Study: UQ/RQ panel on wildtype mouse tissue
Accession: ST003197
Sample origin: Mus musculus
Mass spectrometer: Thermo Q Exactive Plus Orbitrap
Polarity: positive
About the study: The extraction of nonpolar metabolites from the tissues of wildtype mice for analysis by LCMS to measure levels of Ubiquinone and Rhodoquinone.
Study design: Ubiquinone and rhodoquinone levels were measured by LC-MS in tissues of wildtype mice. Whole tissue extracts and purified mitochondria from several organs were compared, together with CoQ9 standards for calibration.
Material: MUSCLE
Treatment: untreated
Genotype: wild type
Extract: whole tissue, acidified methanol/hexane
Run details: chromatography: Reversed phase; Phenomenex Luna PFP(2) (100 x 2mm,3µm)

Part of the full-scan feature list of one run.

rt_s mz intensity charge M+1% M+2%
546 716.557 2.1e4 - - -
546 799.582 4.0e4 - - -
547 811.585 3.0e4 - - -
547 639.411 2.7e4 1 45 -
547 961.708 2.5e4 - - -
547 843.718 3.9e4 - - -
547 856.650 3.8e4 - - -
547 903.650 3.5e4 - - -
547 645.453 3.4e4 - - -
547 969.722 3.4e4 - - -
547 963.723 3.1e4 - - -
547 902.690 3.0e4 - - -
547 950.678 3.0e4 - - -
547 957.708 3.0e4 - - -
547 635.452 2.5e4 - - -
547 748.539 2.5e4 - - -
547 809.558 2.5e4 - - -
547 786.599 2.3e4 - - -
547 830.633 2.3e4 - - -
547 789.599 2.2e4 - - -
547 828.610 2.2e4 - - -
547 859.689 4.7e4 1 39 -
547 890.663 4.2e4 - - -
547 639.426 3.0e4 - - -
547 888.734 2.9e4 - - -
547 955.730 2.8e4 - - -
547 930.687 2.7e4 - - -
547 977.694 2.2e4 - - -
547 900.686 2.2e4 - - -
548 879.755 2.9e4 - - -
548 675.498 2.6e4 - - -
548 660.502 2.1e4 - - -
548 963.732 2.9e4 - - -
548 838.633 2.1e4 - - -
548 812.638 2.1e4 - - -
548 899.744 4.5e4 - - -
548 811.575 3.2e4 - - -
548 788.594 2.8e4 - - -
548 825.580 2.8e4 - - -
548 753.495 2.2e4 - - -
549 629.621 2.7e4 - - -
549 686.392 4.2e4 - - -
549 879.636 3.6e4 - - -
549 942.729 4.6e4 - - -
549 947.722 4.5e4 - - -
549 815.653 3.8e4 - - -
549 793.573 3.5e4 - - -
549 965.729 3.4e4 - - -
549 967.711 3.3e4 - - -
549 902.691 3.2e4 - - -
549 861.622 3.1e4 - - -
549 950.688 3.1e4 - - -
549 679.474 2.9e4 - - -
549 853.612 2.6e4 - - -
549 761.578 2.6e4 - - -
549 783.591 2.6e4 - - -
549 699.395 2.5e4 - - -
549 691.494 2.3e4 - - -
549 745.541 2.3e4 - - -
549 661.446 2.3e4 - - -
549 968.689 2.2e4 - - -
549 721.494 2.0e4 - - -
550 879.638 4.1e4 - - -
550 755.568 2.1e4 - - -
551 813.612 5.2e4 - - -
551 787.589 4.4e4 - - -
551 722.505 4.1e4 - - -
551 890.654 3.8e4 - - -
551 814.640 3.8e4 - - -
551 903.650 3.5e4 1 56 -
551 827.602 3.4e4 - - -
551 655.477 2.8e4 - - -
551 758.591 2.8e4 - - -
551 815.655 2.5e4 - - -
551 786.587 2.4e4 - - -
551 964.730 2.3e4 - - -
551 960.720 2.2e4 - - -
551 686.407 5.1e4 - - -
551 899.741 4.6e4 - - -
551 839.671 4.5e4 - - -
551 811.583 4.4e4 - - -
551 649.456 4.0e4 - - -
551 837.585 3.6e4 - - -
551 856.644 3.3e4 - - -
551 961.722 3.1e4 1 61 -
551 638.609 2.9e4 - - -
551 950.680 2.8e4 - - -
551 788.604 2.7e4 1 76 -
551 795.621 2.4e4 - - -
551 955.734 2.4e4 - - -
551 798.668 2.4e4 - - -
551 965.713 2.2e4 - - -
551 796.535 2.1e4 - - -
552 942.721 2.9e4 - - -
552 737.530 2.2e4 - - -
552 792.559 2.1e4 - - -
552 645.459 4.0e4 - - -
552 856.655 3.3e4 - - -
552 800.580 3.1e4 - - -
552 825.586 3.0e4 - - -
